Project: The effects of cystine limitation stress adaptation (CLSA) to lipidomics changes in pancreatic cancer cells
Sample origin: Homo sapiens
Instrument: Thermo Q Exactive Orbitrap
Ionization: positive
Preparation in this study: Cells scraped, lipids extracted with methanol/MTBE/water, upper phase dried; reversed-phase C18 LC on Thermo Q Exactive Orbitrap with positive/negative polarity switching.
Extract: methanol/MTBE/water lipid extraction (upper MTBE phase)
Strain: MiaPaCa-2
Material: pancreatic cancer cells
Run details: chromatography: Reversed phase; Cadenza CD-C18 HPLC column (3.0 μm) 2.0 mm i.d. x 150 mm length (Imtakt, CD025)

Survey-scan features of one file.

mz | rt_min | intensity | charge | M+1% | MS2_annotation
284.295 | 10.25 | 1.8e7 | 1 | 17 |
385.415 | 10.25 | 7.2e6 | 1 | 28 |
310.310 | 10.51 | 6.5e6 | 1 | 19 |
418.280 | 10.56 | 5.8e6 | 1 | 29 | C21H40NO7+
144.175 | 11.02 | 5.5e6 | - | - | C9H22N+
494.411 | 11.09 | 1.2e7 | 1 | 17 |
391.284 | 11.15 | 4.2e8 | 1 | 26 |
798.588 | 11.15 | 3.5e7 | 1 | 53 |
149.023 | 11.15 | 3.3e7 | 1 | 9 |
803.543 | 11.15 | 1.1e7 | 1 | 52 |
408.311 | 11.15 | 7.3e6 | 1 | 36 |
449.337 | 11.15 | 6.9e6 | 1 | 26 |
492.405 | 11.17 | 1.9e8 | 1 | 33 |
478.389 | 11.17 | 7.2e7 | 1 | 37 |
450.358 | 11.17 | 6.8e7 | 1 | 28 |
464.373 | 11.17 | 5.0e7 | 1 | 28 |
436.342 | 11.17 | 1.9e7 | 1 | 34 |
413.266 | 11.17 | 8.8e6 | 1 | 34 |
472.436 | 11.39 | 2.7e7 | 1 | 32 | C28H58NO4+
388.342 | 11.39 | 2.1e7 | 1 | 26 | C22H46NO4+
430.389 | 11.39 | 1.1e7 | 1 | 30 |
371.316 | 11.39 | 1.0e7 | 1 | 21 | Di(2-ethylhexyl) adipate, C22H42O4 [M+H]+
458.420 | 11.39 | 1.0e7 | 1 | 30 | C27H56NO4+
444.405 | 11.39 | 7.2e6 | 1 | 37 | C26H54NO4+
376.342 | 11.86 | 6.4e7 | 1 | 24 | C21H46NO4+
381.297 | 11.86 | 4.2e7 | 1 | 24 |
401.341 | 11.86 | 2.1e7 | 1 | 28 | C27H45O2+
739.606 | 11.86 | 1.5e7 | 1 | 42 |
359.315 | 11.86 | 1.4e7 | - | - | MG 18:0, C21H42O4 [M+H]+
418.280 | 12.16 | 5.7e6 | - | - | C21H40NO7+
144.175 | 12.78 | 6.5e6 | - | - | C9H22N+
520.436 | 12.82 | 7.7e6 | 1 | 36 | C32H58NO4+
494.361 | 13.06 | 7.1e6 | 1 | 26 |
144.175 | 13.13 | 6.8e6 | - | - | C9H22N+
312.326 | 13.26 | 3.4e7 | 1 | 21 |
413.447 | 13.26 | 1.7e7 | 1 | 27 |
399.431 | 13.26 | 1.1e7 | 1 | 35 |
675.676 | 13.57 | 7.4e6 | - | - | C44H87N2O2+
585.240 | 13.57 | 7.0e6 | - | - |
338.342 | 13.63 | 6.6e7 | 1 | 23 |
